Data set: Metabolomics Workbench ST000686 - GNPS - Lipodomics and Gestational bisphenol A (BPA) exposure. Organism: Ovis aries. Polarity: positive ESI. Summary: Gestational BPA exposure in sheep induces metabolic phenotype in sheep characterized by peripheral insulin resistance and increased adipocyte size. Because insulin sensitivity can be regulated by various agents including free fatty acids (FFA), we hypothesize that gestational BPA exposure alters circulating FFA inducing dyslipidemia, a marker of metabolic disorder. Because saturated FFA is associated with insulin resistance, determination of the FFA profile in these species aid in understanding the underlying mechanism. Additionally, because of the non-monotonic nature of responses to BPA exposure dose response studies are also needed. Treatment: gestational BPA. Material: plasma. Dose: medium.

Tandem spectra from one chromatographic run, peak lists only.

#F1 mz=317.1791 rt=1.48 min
98.976/3
110.975/2
199.064/1
209.084/1
221.085/1
256.963/10
274.975/2
299.273/1
315.157/1
317.177/100

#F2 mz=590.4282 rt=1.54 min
104.106/7
133.084/3
184.074/9
247.202/6
291.230/4
447.250/4
487.224/4
531.245/53
573.397/27
590.424/100

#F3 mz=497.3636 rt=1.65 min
86.097/4
104.107/23
105.110/7
124.999/7
184.073/100
185.076/32
314.276/6
420.257/2
479.332/42
495.745/3

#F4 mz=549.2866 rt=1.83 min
59.062/15
162.956/4
185.074/4
341.179/3
437.189/16
489.239/3
489.308/4
490.243/25
547.553/3
549.283/100

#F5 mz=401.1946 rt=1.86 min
281.179/10
299.189/4
319.195/4
341.091/2
341.097/1
341.186/3
343.196/3
359.193/3
359.250/2
401.196/100

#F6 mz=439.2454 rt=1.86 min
135.079/3
207.101/2
263.125/2
319.193/100
337.203/21
379.215/11
439.247/22

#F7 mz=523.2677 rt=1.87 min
86.098/4
104.108/23
105.111/6
125.000/6
184.073/100
185.076/28
258.110/2
340.291/5
505.346/44
521.675/4

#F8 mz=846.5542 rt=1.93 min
119.088/1
463.218/11
485.260/16
531.269/1
544.334/56
566.314/4
707.483/8
784.538/2
828.529/2
846.554/100

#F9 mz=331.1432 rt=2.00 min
98.983/10
149.021/9
205.100/11
220.123/88
223.148/11
235.146/100
237.165/7
313.136/9
314.145/6
331.145/18

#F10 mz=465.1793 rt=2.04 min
83.051/5
113.000/6
117.009/7
147.020/9
195.040/13
213.051/44
259.011/61
283.173/7
409.117/10
465.180/100

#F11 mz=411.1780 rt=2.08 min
105.071/5
133.064/100
243.102/5
277.107/7
296.184/7
353.198/4
375.328/4
379.292/4
393.344/6
411.178/89

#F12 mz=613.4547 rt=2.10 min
104.107/24
123.118/1
335.126/2
455.139/2
527.391/2
531.387/4
553.252/17
613.453/100
